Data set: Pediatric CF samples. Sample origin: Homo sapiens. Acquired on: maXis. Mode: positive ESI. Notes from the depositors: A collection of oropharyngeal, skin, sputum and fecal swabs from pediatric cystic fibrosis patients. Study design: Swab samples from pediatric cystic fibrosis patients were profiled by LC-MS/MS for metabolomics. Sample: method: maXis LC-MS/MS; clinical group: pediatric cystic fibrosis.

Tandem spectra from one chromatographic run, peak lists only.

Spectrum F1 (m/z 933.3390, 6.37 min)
```text
469.0488 2.7
619.2230 100.0
620.2255 32.6
621.2276 10.0
622.2285 2.1
637.2326 17.8
638.2378 7.3
639.2309 1.4
669.3300 3.0
```

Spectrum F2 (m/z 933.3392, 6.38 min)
```text
469.0448 4.2
619.2231 100.0
619.5037 1.1
620.2263 39.3
621.2245 11.5
621.3698 1.1
622.2225 2.4
623.2187 1.5
637.2347 18.9
638.2384 4.6
639.2378 1.6
660.2540 1.2
669.3260 4.8
670.3334 1.4
```

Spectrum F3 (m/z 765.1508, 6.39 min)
```text
149.0592 1.1
285.0642 1.3
337.1031 2.0
338.1013 1.1
345.0626 1.2
371.0861 1.7
373.2240 1.5
389.0913 1.4
451.0361 39.5
452.0399 6.1
453.0329 2.0
469.0454 100.0
470.0493 17.5
471.0467 6.8
471.2079 1.0
472.0452 1.5
473.0380 1.5
669.3287 2.3
```

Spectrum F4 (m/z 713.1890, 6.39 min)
```text
149.0609 3.4
215.0175 1.2
267.0529 3.1
269.0333 1.3
337.1007 6.1
338.1033 2.3
371.0762 7.9
373.2294 2.1
389.0893 5.2
390.0932 1.7
397.0936 1.1
397.1201 1.2
398.0665 1.8
399.0735 100.0
400.0770 20.1
401.0762 2.9
402.0548 6.5
411.0574 6.4
417.0849 61.9
418.0851 13.9
420.0558 1.7
469.0383 2.5
```

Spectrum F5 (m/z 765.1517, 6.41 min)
```text
337.1020 3.2
338.1100 1.1
345.0623 1.3
371.0782 2.1
389.0888 4.6
451.0350 36.7
451.2256 1.0
452.0392 7.3
453.0380 3.6
469.0463 100.0
469.2300 1.0
470.0507 18.9
471.0514 6.8
472.0481 1.8
473.0442 1.4
669.3344 2.0
```

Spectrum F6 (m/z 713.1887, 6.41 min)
```text
149.0606 4.1
215.0226 2.9
227.1265 1.6
231.0628 3.4
267.0496 2.8
285.0625 4.6
285.1192 1.1
337.1026 9.7
338.1089 2.0
371.0739 5.0
389.0894 5.5
399.0731 100.0
399.1900 1.9
400.0775 20.3
401.0880 3.7
402.0518 4.1
411.0596 3.6
417.0858 59.0
418.0910 10.5
419.0915 4.2
420.0644 4.8
469.0318 1.4
```

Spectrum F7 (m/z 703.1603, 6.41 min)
```text
105.0332 2.5
149.0594 6.2
160.9865 1.7
163.0737 2.3
184.0728 2.8
215.0252 2.8
285.0657 5.3
311.2570 1.4
337.1019 2.0
371.0742 2.0
385.0985 1.6
389.0438 33.0
389.1983 1.7
390.0474 3.0
391.0411 8.0
391.1982 1.4
407.0546 100.0
408.0593 16.9
409.0524 27.3
410.0574 2.4
411.0462 2.6
425.0683 2.8
```

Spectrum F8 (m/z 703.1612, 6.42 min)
```text
149.0581 6.9
163.0769 1.6
184.0719 1.5
267.0510 1.6
285.0652 5.7
371.0821 1.8
372.0799 1.2
373.2156 1.2
385.1045 1.4
386.0984 1.6
389.0453 25.6
389.1912 2.5
390.0498 7.1
391.0413 5.9
391.2064 1.2
407.0562 100.0
408.0593 20.8
409.0530 31.6
410.0539 2.6
411.0522 1.3
425.0678 3.9
426.0652 1.3
```

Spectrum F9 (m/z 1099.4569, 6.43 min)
```text
123.0771 3.1
337.1027 8.5
338.1068 3.7
417.2337 3.0
459.0532 2.8
473.0131 11.3
474.0179 2.9
491.0290 18.1
492.0238 5.3
538.2957 3.3
557.3345 3.0
597.3057 2.9
658.3259 5.5
714.3033 3.0
718.3580 3.5
735.0717 2.6
767.5887 2.6
787.2446 3.4
898.4038 5.0
1039.4424 8.3
1096.4982 3.0
1099.4563 100.0
```

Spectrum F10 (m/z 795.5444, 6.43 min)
```text
117.0905 4.3
135.0994 2.3
149.0594 3.1
164.9201 4.1
184.0716 3.4
227.1255 2.8
233.1722 2.6
334.0976 2.5
337.1075 3.1
373.0682 5.5
382.1296 3.1
389.0921 4.7
467.2278 2.4
475.2013 2.2
479.0701 2.4
479.0988 2.7
481.2038 12.3
482.1601 2.5
482.2074 3.6
499.2929 2.3
501.0544 2.6
795.5440 100.0
```

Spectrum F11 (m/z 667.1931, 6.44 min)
```text
133.0855 2.2
149.0600 5.6
189.1104 2.5
259.1677 1.9
329.0860 2.0
334.0949 9.0
337.1028 91.3
338.1108 11.4
351.1186 21.9
352.1246 2.4
353.0782 100.0
353.2070 2.3
354.0797 15.4
355.0789 7.0
369.1891 4.6
371.2168 2.6
373.2233 13.8
374.2273 4.6
391.2346 6.0
509.2013 2.0
663.4137 2.9
665.4417 6.8
```

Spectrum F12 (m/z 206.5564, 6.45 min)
```text
77.0344 13.4
105.0315 100.0
106.0369 27.7
117.0644 6.0
120.0386 5.7
120.0833 7.2
147.9808 15.3
148.0824 6.2
150.0691 5.7
160.9899 51.1
161.9974 9.1
165.9931 13.9
178.9997 47.6
180.0088 13.4
184.0046 33.3
197.0120 68.0
197.9781 5.8
198.0130 7.1
199.0070 6.5
199.0471 8.3
200.0532 7.5
202.0142 30.6
```

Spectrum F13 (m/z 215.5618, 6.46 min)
```text
105.0344 100.0
139.0079 5.5
148.9821 6.0
154.0185 4.4
160.9907 52.1
161.9911 5.0
165.9873 6.8
178.9583 4.1
179.0008 86.3
180.0047 5.1
183.0376 6.3
184.0026 7.4
190.9890 4.3
197.0132 54.7
198.0097 4.5
199.0400 5.0
202.0124 28.6
203.0198 5.3
```

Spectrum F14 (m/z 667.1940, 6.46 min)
```text
95.0515 1.1
149.0601 3.9
229.0760 1.1
337.1035 100.0
338.1068 20.6
339.1075 3.4
351.0809 5.1
351.1176 4.8
351.1823 1.9
352.0873 1.6
352.1252 1.1
353.0781 33.0
353.1980 1.1
354.0840 4.4
355.0794 2.2
355.2158 2.0
369.1936 2.3
373.2253 2.8
391.2334 2.5
399.0670 1.2
665.4492 2.9
```

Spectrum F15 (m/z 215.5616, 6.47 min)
```text
77.0374 3.2
95.0230 4.4
105.0322 90.6
117.0009 4.0
117.0321 3.7
118.9795 3.9
147.9830 6.3
160.1119 7.1
160.9895 44.1
161.1031 4.3
161.9969 7.9
165.9911 4.6
168.9967 6.2
179.0009 58.6
179.0575 4.5
183.0312 4.9
197.0121 100.0
198.0213 6.6
202.0121 21.4
```

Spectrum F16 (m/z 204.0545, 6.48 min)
```text
84.9588 8.7
92.9998 6.6
95.0479 10.3
97.9910 9.5
105.0330 100.0
117.0047 11.5
128.9676 10.8
160.9888 38.1
161.9977 10.3
165.9933 13.5
179.0021 27.8
184.0060 23.4
196.8354 7.5
197.0122 39.6
202.0162 12.3
```

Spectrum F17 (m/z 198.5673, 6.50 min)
```text
81.0360 8.0
95.0462 7.6
97.0125 6.2
101.0243 28.9
103.0226 6.8
105.0333 100.0
106.0341 20.8
145.0115 34.3
149.0152 9.3
151.0743 13.2
160.9895 7.3
163.0253 40.4
181.0325 87.4
182.0332 15.1
189.0387 15.7
```

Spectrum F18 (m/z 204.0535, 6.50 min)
```text
77.0443 8.2
100.9914 6.2
105.0334 100.0
106.0336 4.2
116.9985 5.3
119.0827 6.3
147.1091 4.2
147.9782 4.7
152.0414 5.8
160.9895 33.3
161.0359 4.7
161.9836 4.0
163.1533 3.8
165.9918 9.4
167.0006 5.8
179.0018 40.9
181.0366 8.1
184.0051 25.9
191.0213 5.3
197.0125 52.8
198.0172 8.0
202.0105 12.7
```

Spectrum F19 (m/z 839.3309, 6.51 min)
```text
163.0702 6.4
203.1398 7.0
250.9425 6.7
323.1993 7.4
337.2718 7.3
389.0889 6.6
427.2031 7.1
429.0507 6.5
482.5150 8.9
491.2092 7.5
507.1615 7.6
525.2147 100.0
526.2152 27.3
526.2903 7.2
526.3245 6.6
527.2194 7.6
527.2479 9.6
529.0225 7.0
543.2324 28.0
544.2289 20.5
551.9855 8.5
836.4989 8.0
```

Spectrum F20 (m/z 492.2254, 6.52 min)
```text
105.0336 9.9
106.0363 1.4
149.0593 23.9
150.0633 2.7
215.0227 1.0
267.0541 2.2
273.0739 1.1
285.0634 1.9
326.1617 1.0
334.0947 100.0
335.0978 11.6
336.0933 2.8
345.0612 1.2
371.0779 6.7
372.0826 1.6
389.0888 4.2
390.0905 1.3
475.1044 13.9
476.1071 4.6
489.3375 3.8
490.3371 1.6
```

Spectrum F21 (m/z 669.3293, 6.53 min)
```text
149.0604 5.2
233.0735 6.3
247.0840 7.1
261.1042 5.8
337.1026 91.1
338.1083 25.3
353.0752 37.5
353.1947 5.4
354.0789 11.4
355.0742 5.6
355.2170 23.9
357.1890 6.1
371.0866 6.3
371.2109 11.0
373.2255 100.0
374.2260 12.2
391.2342 56.5
392.2397 10.6
399.0717 9.5
400.0740 8.0
417.0841 7.3
669.3321 29.5
```

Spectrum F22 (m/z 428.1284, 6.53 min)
```text
105.0341 45.1
106.0366 4.4
149.0575 18.8
197.0165 5.4
215.0200 11.5
229.1419 3.7
233.0447 3.4
245.0322 19.0
246.0359 8.1
249.0474 3.8
263.0426 28.2
267.0481 7.7
271.0707 100.0
272.0744 13.9
281.0716 2.9
285.0632 16.6
289.0572 10.2
307.0708 4.5
315.0818 5.0
349.0587 4.0
367.0687 3.6
393.0843 3.7
```

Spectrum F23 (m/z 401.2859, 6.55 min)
```text
81.0733 3.0
96.0778 2.6
105.0326 5.6
149.0589 11.4
150.0675 2.6
160.9878 7.9
163.0730 4.0
179.0010 7.2
183.0454 2.5
189.1200 2.4
197.0105 8.5
199.0429 5.1
215.0220 12.9
240.1320 2.7
275.0769 2.8
285.0598 3.4
318.2442 2.5
319.0647 3.6
337.2084 2.7
385.2004 2.5
399.0697 2.5
401.2851 100.0
```

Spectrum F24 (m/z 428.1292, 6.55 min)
```text
105.0332 29.3
111.0761 10.3
111.0916 11.0
128.0430 9.8
149.0593 43.8
153.0069 9.7
202.0686 10.5
215.0207 19.5
215.1467 10.2
230.0586 9.9
245.0321 28.3
251.0830 14.2
260.0817 14.6
263.0381 20.6
263.0851 17.8
264.0843 9.8
271.0735 100.0
272.0708 13.0
275.0948 9.7
321.0636 9.9
324.1502 11.5
338.3447 10.4
```

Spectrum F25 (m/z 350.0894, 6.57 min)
```text
105.0337 21.0
106.0370 3.8
121.0285 73.2
122.0281 2.4
149.0585 96.8
150.0610 13.6
163.0254 1.8
165.0542 89.6
166.0585 10.3
167.0604 2.4
178.9978 2.4
197.0119 5.6
207.0494 2.8
215.0214 3.4
225.0526 6.9
230.0684 12.0
233.0770 100.0
233.2125 2.6
249.0452 2.1
263.0798 1.8
267.0525 6.1
285.0608 2.3
```

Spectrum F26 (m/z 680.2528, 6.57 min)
```text
149.0595 6.1
163.0759 1.0
165.0561 1.3
227.1251 1.5
233.0765 38.7
234.0807 2.5
335.2162 1.1
337.1039 49.5
338.1086 10.9
339.1063 2.0
353.0981 34.0
354.1042 3.3
363.1709 1.1
365.1342 100.0
366.1366 23.1
367.1376 2.8
368.1499 1.0
369.0583 2.0
371.1035 1.4
387.0764 5.4
405.0846 2.3
677.4167 1.2
```

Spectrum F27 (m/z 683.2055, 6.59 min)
```text
233.0774 79.2
234.0783 11.3
235.0762 4.5
291.2256 5.0
337.1028 45.2
338.1058 28.3
339.1066 6.6
351.1937 5.2
353.0972 45.5
354.1022 10.7
359.0565 4.0
361.1856 4.0
365.1346 100.0
366.1389 62.5
367.1412 21.9
369.0628 5.3
369.2145 4.4
387.0748 16.8
387.2135 3.7
388.0808 4.6
405.0777 6.8
681.3590 4.4
```

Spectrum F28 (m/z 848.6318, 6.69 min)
```text
117.0912 100.0
143.1081 11.9
157.1054 10.8
175.1322 65.0
178.1177 10.7
184.0718 16.0
233.1742 37.5
234.1795 18.7
240.1434 14.3
309.2301 9.5
325.2989 12.2
345.1721 9.6
394.0339 10.1
407.2993 13.5
423.1985 9.9
467.7560 9.7
493.5843 9.9
585.1717 9.8
807.9989 20.3
831.6008 12.9
846.5182 9.7
848.6222 51.5
```

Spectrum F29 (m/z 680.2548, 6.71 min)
```text
337.1031 16.4
338.1091 3.5
351.1191 100.0
352.1227 18.4
353.1256 2.7
365.1343 34.5
366.1385 7.0
367.1400 2.5
```

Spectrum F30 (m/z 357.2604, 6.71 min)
```text
77.0374 7.3
82.9412 7.6
91.0492 8.5
105.0342 100.0
107.0849 7.9
149.0601 9.6
152.1530 7.0
159.1151 7.3
163.0758 30.2
167.0210 7.8
169.1107 7.7
177.0876 13.0
197.0132 13.0
215.0227 8.6
216.1425 8.1
233.1802 8.2
247.0986 7.8
251.9095 7.5
267.0624 8.2
293.1830 7.5
339.2388 7.8
357.2592 39.5
```

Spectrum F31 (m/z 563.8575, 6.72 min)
```text
123.0401 3.3
133.0853 13.1
165.0882 3.4
175.0909 3.0
191.1040 2.9
219.1200 3.3
233.1872 3.8
275.1973 4.0
277.2143 3.4
278.2201 3.3
308.1981 3.1
319.1808 2.9
337.1039 100.0
337.1638 3.2
338.1105 5.4
351.1196 68.4
352.1239 14.0
353.1275 6.8
407.2096 3.2
451.2283 3.8
463.2668 3.4
562.3329 2.8
```

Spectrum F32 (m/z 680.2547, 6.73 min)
```text
177.1138 1.4
337.1029 13.0
338.1051 4.0
351.1187 100.0
352.1222 23.3
353.1287 3.1
365.1341 27.5
366.1375 6.4
```

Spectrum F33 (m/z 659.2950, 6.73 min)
```text
119.0485 1.8
121.0639 1.0
149.0584 17.2
149.0888 1.0
163.0751 8.9
164.0761 1.5
189.1158 1.2
211.0676 1.5
221.1338 1.3
247.2009 1.4
289.1147 10.1
290.1197 1.2
323.1941 4.6
333.1922 1.7
335.1217 3.0
337.1035 13.5
338.1109 2.6
345.1785 100.0
346.1817 19.7
347.1843 2.2
351.1198 4.6
424.4801 1.1
```

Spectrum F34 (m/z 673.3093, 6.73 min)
```text
105.0325 2.0
119.0475 1.3
133.0853 1.3
149.0582 7.7
150.0623 1.4
163.0736 12.2
165.0909 1.6
177.1135 1.5
215.0391 2.2
289.1179 4.0
290.1159 1.6
337.1013 1.2
343.2018 1.0
345.1789 100.0
346.1820 14.9
347.1789 1.6
351.1178 17.5
352.1207 4.9
363.2142 1.0
365.1340 2.9
```

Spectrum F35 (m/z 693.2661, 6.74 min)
```text
133.0860 8.6
177.1158 5.0
221.1346 3.0
235.1339 3.9
247.2053 6.3
248.2076 5.0
261.1145 2.8
273.2222 5.5
277.2162 3.7
291.2287 4.0
337.1006 9.1
347.1710 2.8
351.1180 76.7
352.1209 27.2
353.1328 5.5
365.1346 100.0
366.1395 24.5
367.1408 7.8
381.1979 3.1
407.2012 6.7
451.2312 3.3
495.2601 3.7
```

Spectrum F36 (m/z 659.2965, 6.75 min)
```text
119.0479 2.6
133.0862 5.3
136.9973 2.5
149.0607 13.6
163.0764 8.8
164.0768 2.9
285.0605 2.2
289.1166 9.2
291.2301 2.6
315.1221 2.6
331.1806 3.3
332.2043 2.3
337.1064 17.6
338.1092 5.7
345.1798 100.0
346.1833 19.0
347.1837 3.5
351.1197 4.5
365.1307 2.7
365.1641 2.2
495.2602 2.5
657.3693 2.5
```

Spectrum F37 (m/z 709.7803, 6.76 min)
```text
87.0427 13.7
89.0606 22.5
131.0692 25.8
133.0850 43.8
144.0762 14.8
165.0920 17.1
175.0973 20.1
177.1107 53.0
231.0616 15.5
245.0753 34.2
247.2046 45.7
273.2242 12.8
291.2268 41.1
309.1881 13.4
311.2005 13.4
335.2552 12.7
337.1024 100.0
365.1336 56.2
366.1394 13.7
397.1241 69.6
407.2064 13.5
495.2598 13.6
```

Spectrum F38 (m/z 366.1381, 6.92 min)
```text
82.9889 7.5
105.0327 72.0
106.0352 6.7
123.1158 9.2
127.0772 12.0
148.0378 5.8
164.0764 10.9
164.9774 8.7
165.0875 9.4
169.0994 5.7
183.0163 9.6
200.9984 6.6
216.0247 9.0
219.0133 7.9
223.0160 8.6
351.2244 7.0
366.1354 100.0
```

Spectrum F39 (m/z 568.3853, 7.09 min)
```text
89.0587 10.1
105.0334 7.9
121.0622 11.0
133.0843 46.7
149.0588 100.0
155.0999 9.2
165.0897 17.9
166.0919 8.1
175.0976 7.1
177.1118 31.5
193.0840 35.5
209.1162 12.7
221.1384 25.1
247.2047 44.9
273.2177 8.8
283.1732 8.4
291.2306 36.9
292.2318 15.5
335.2579 7.0
341.0992 8.3
407.2004 8.2
451.2302 6.4
```

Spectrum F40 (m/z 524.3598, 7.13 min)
```text
89.0601 1.6
105.0326 26.8
133.0843 2.0
163.0748 66.0
164.0790 5.9
177.1117 1.8
247.2047 1.8
291.2313 1.5
293.1192 13.6
294.1216 3.0
354.1374 62.7
355.1385 25.5
356.1377 1.8
365.1216 4.0
366.1255 1.5
383.1324 12.4
384.1368 3.4
385.1334 1.7
487.1587 100.0
488.1616 42.6
489.1597 21.4
490.1605 5.0
```

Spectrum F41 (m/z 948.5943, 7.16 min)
```text
89.0593 2.6
163.0791 3.1
166.0888 2.0
177.1083 3.3
216.0988 2.5
221.1365 2.1
291.2264 2.5
292.2327 3.8
305.2477 2.7
318.1342 2.3
365.1385 8.5
409.3477 3.5
463.6848 2.1
585.2590 2.7
607.4128 2.0
651.3918 2.1
675.2786 3.7
776.4740 2.5
944.6512 10.3
945.5977 2.2
945.6439 3.2
948.5956 100.0
```

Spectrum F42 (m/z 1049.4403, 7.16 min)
```text
365.1363 1.5
705.3287 1.6
707.2926 100.0
707.5815 1.1
708.2964 40.7
708.4009 1.0
709.2943 12.5
710.2883 1.5
710.4725 1.2
711.2921 1.3
725.3013 13.9
726.3091 6.1
727.3156 1.2
1049.4392 1.0
```

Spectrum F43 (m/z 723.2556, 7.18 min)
```text
87.0436 1.4
89.0597 1.0
133.0892 1.8
163.0739 2.7
165.0885 1.2
177.1108 1.3
184.0727 1.7
247.2058 1.4
291.2282 1.8
333.1651 1.1
365.1349 3.1
381.1077 100.0
381.1909 1.1
382.1136 23.0
383.1089 11.7
720.4177 1.4
720.9160 1.4
721.4296 1.6
```

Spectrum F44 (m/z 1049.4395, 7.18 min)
```text
339.2847 1.1
365.1348 4.7
461.3669 1.0
563.4930 1.0
705.3430 1.3
706.3359 2.0
707.2914 100.0
708.1783 1.1
708.2927 40.2
708.5757 1.5
709.2915 19.8
709.5982 1.0
710.3044 2.9
711.2819 2.0
725.2990 15.8
725.6294 1.7
726.2974 5.4
727.3048 2.0
728.3002 1.6
1049.4417 1.3
```

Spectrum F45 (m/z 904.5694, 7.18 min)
```text
87.0448 2.6
131.0714 3.5
133.0854 3.2
177.1122 3.2
221.1336 3.6
227.1239 2.5
283.1679 2.8
293.2253 2.9
365.1316 3.2
366.1336 3.8
374.1532 2.6
482.2003 2.5
551.2375 3.2
551.7462 2.9
565.3034 2.7
603.2562 3.0
632.2704 2.6
632.7716 3.3
671.2916 2.6
692.8022 2.5
902.5551 4.0
904.5671 100.0
```

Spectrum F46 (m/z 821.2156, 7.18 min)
```text
89.0597 2.6
133.0851 9.4
163.0763 6.2
177.1103 8.0
178.1126 2.5
221.1373 4.3
261.2195 7.5
265.1578 3.2
305.2451 3.7
365.1329 18.0
375.0404 14.9
479.0659 35.4
479.2106 2.3
480.0640 8.1
483.0622 2.7
497.0775 100.0
498.0806 22.5
499.0941 6.3
499.1753 2.4
817.5181 5.6
818.5186 6.7
819.4814 2.9
```

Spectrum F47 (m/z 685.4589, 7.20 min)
```text
133.0866 79.4
163.0755 14.0
166.0903 14.3
175.0945 16.3
177.1092 34.7
188.1029 13.8
221.1375 23.0
261.2203 18.8
265.1642 15.1
283.1752 19.7
305.2454 36.3
327.1964 14.0
341.2627 36.8
349.2730 14.9
362.1261 45.8
365.1337 64.7
366.1400 23.3
368.1447 18.1
427.1021 31.5
451.2254 14.9
677.4512 14.0
683.4290 100.0
```

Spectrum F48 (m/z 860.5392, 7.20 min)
```text
121.0632 1.8
124.0852 2.3
133.0862 4.7
177.1114 3.7
217.1249 1.6
221.1363 2.0
233.1308 1.9
265.1609 2.3
291.2259 2.9
311.0419 1.8
365.1322 2.5
366.2545 1.6
413.1340 1.6
469.2112 2.6
499.2095 1.9
515.1747 2.0
515.2906 1.8
517.2494 2.6
559.7419 2.7
707.2781 1.6
856.5925 4.8
860.5394 100.0
```

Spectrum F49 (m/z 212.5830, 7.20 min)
```text
95.0204 3.8
97.9941 3.2
99.0280 3.9
105.0329 67.0
106.0381 3.9
107.0273 4.0
117.0697 4.3
149.0572 15.4
163.0236 15.6
173.0179 6.0
173.0694 3.7
178.9998 3.9
181.0348 18.0
182.0334 9.4
183.0280 3.3
188.9994 3.9
199.0427 100.0
200.0458 10.4
200.1055 3.2
201.0424 11.1
201.0777 3.4
205.0543 3.7
```

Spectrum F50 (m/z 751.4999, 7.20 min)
```text
131.0706 6.1
133.0838 16.8
163.0748 9.1
165.0916 7.3
177.1124 24.7
219.1192 6.6
261.2191 6.3
283.1711 6.3
284.1795 5.9
291.2310 5.9
305.2468 23.1
327.1991 6.9
365.1360 16.9
366.1364 6.1
409.2856 7.1
411.1275 100.0
412.1268 42.0
413.1244 11.7
439.0908 8.1
749.4109 6.7
749.4988 30.9
751.5098 56.0
```

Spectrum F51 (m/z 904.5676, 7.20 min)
```text
117.0897 9.8
125.0966 6.9
177.1134 7.3
222.8821 5.3
310.1290 5.4
329.2712 5.1
346.6564 5.5
365.1392 18.6
386.7230 5.7
417.1789 5.2
431.2118 5.2
440.2090 5.4
542.2480 6.7
559.3305 5.3
565.2776 6.6
572.2468 6.7
632.2551 5.7
632.7621 8.8
662.7900 5.5
872.3386 6.5
900.6019 8.4
904.5653 100.0
```

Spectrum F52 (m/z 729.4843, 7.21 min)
```text
133.0855 22.5
144.0744 5.0
163.0745 5.1
165.0934 3.9
175.0951 7.6
177.1158 18.7
191.1068 5.6
219.1261 3.9
221.1415 4.1
261.2177 5.6
265.1646 5.7
305.2464 5.1
306.2481 5.9
349.2732 4.9
365.1312 6.1
383.1118 8.0
384.1140 6.1
393.2980 4.0
397.2366 5.0
720.9623 4.3
727.4572 100.0
729.4767 19.6
```

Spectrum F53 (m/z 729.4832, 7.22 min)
```text
89.0607 3.7
117.0914 3.3
131.0708 5.1
133.0835 10.0
175.0940 5.7
177.1123 14.8
188.1003 3.4
219.1226 3.6
221.1406 4.8
283.1731 3.8
296.1966 3.0
305.2440 11.2
309.1873 3.4
339.2181 2.6
349.2701 2.7
365.1334 9.0
366.1458 3.1
384.1111 8.1
385.2809 3.4
387.2488 2.7
727.4597 100.0
729.4729 14.8
```

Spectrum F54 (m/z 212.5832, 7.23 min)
```text
78.0495 5.3
97.0506 4.9
101.0241 4.2
105.0334 65.2
106.0348 7.1
109.0607 5.8
119.0318 11.5
136.0585 5.9
145.0116 5.0
149.0606 5.2
163.0257 10.4
164.0830 5.6
173.0163 8.1
181.0320 35.2
182.0354 5.0
184.0005 8.5
186.0590 4.5
196.0599 5.9
199.0445 100.0
200.0479 13.4
201.0409 4.5
202.0444 5.2
```

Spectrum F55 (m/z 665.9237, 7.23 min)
```text
133.0865 6.4
163.0739 5.0
165.0897 2.2
177.1130 6.6
209.1155 2.0
221.1349 1.9
261.2195 3.7
265.1630 2.2
305.2426 3.4
325.1995 2.9
357.2568 2.0
365.1339 100.0
366.1380 27.3
367.1420 5.1
383.1358 2.5
427.1084 1.9
645.3610 12.0
646.3613 5.8
647.3612 2.6
663.3710 36.2
663.4570 5.9
664.3743 30.8
```

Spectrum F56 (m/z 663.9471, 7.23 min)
```text
131.0685 1.8
133.0869 4.1
163.0768 2.5
175.0985 1.4
177.1108 3.4
210.1168 1.4
235.1331 2.1
261.2214 3.1
291.2296 1.3
305.2471 5.1
306.2513 2.2
362.1232 1.6
365.1345 100.0
366.1371 26.0
367.1422 4.3
383.1275 2.4
645.3633 10.2
646.3599 4.3
647.3636 2.1
648.3609 2.4
661.4462 5.8
662.3417 1.5
```

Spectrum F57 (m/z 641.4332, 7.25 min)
```text
89.0592 8.1
117.0901 9.5
131.0745 6.9
133.0851 22.3
134.0865 6.2
163.0732 9.7
166.0920 8.7
175.0936 7.9
177.1113 28.6
188.1036 6.0
232.1377 6.5
261.2234 12.7
305.2471 20.9
343.2180 7.9
365.1354 42.5
366.1398 11.2
371.2330 6.8
473.2585 8.0
638.3994 6.7
639.4059 100.0
639.8769 12.2
641.4243 8.3
```

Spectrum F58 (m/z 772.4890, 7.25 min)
```text
133.0848 7.0
134.0855 3.3
155.1070 2.7
163.0760 9.4
175.0945 3.3
177.1106 5.7
184.0730 5.9
324.0887 3.0
365.1332 37.2
366.1390 12.2
400.1110 2.7
427.1044 52.6
428.1082 23.2
429.1059 3.8
430.0976 3.6
431.1046 5.5
432.2206 4.1
445.1127 17.3
446.1126 4.4
497.0732 4.9
770.4581 4.5
772.4895 100.0
```

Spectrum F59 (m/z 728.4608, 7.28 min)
```text
124.0801 2.5
131.0692 2.4
133.0882 3.3
163.0759 2.7
189.1154 2.6
227.1382 3.1
365.1347 20.3
366.1354 19.8
367.1364 8.3
368.1400 3.5
382.1327 2.8
383.1125 5.6
383.2090 3.6
384.1197 3.4
415.2213 3.6
665.3113 4.6
725.3381 9.2
725.4484 4.3
726.3608 2.3
726.4306 4.0
726.5506 2.8
728.4616 100.0
```

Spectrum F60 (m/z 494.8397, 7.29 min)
```text
89.0578 24.8
105.0294 10.2
133.0839 100.0
135.1124 11.3
163.0774 11.5
166.0917 21.1
175.0977 13.1
177.1108 18.6
221.1381 29.2
223.1375 11.5
233.1732 18.2
241.2162 25.0
247.1709 9.9
265.1667 10.4
283.1762 14.6
348.1126 20.0
365.1346 15.1
399.1191 10.7
475.0950 11.8
481.2525 13.9
493.2150 21.6
493.3157 16.6
```

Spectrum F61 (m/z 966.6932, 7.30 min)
```text
89.0619 9.0
113.1333 9.7
127.1488 14.0
133.0870 46.2
159.1052 10.0
161.1164 17.4
175.1325 21.0
177.1132 36.5
219.1228 10.6
221.1351 20.1
227.2375 13.8
265.1613 11.1
271.2630 32.2
315.2905 29.7
327.2008 14.5
365.1332 26.6
369.7200 15.0
519.2618 9.9
949.6541 20.0
950.6666 18.2
964.5613 10.5
966.6897 100.0
```

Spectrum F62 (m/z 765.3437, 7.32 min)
```text
133.0853 1.5
291.2315 1.3
365.1343 100.0
366.1384 20.4
367.1378 3.8
423.1974 36.5
424.2006 7.2
425.2025 1.3
```

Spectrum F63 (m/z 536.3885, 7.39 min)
```text
87.0453 10.4
89.0602 51.9
117.0905 17.9
133.0844 100.0
144.0778 12.3
166.0867 12.2
177.1130 88.7
188.1022 12.1
219.1197 11.3
221.1362 34.2
222.1403 9.5
283.1737 26.7
315.2895 15.5
333.1843 19.6
353.2034 14.1
355.2313 23.5
365.1303 9.6
371.2115 19.2
377.2286 10.5
419.2291 13.3
525.2845 10.1
534.3986 10.6
```
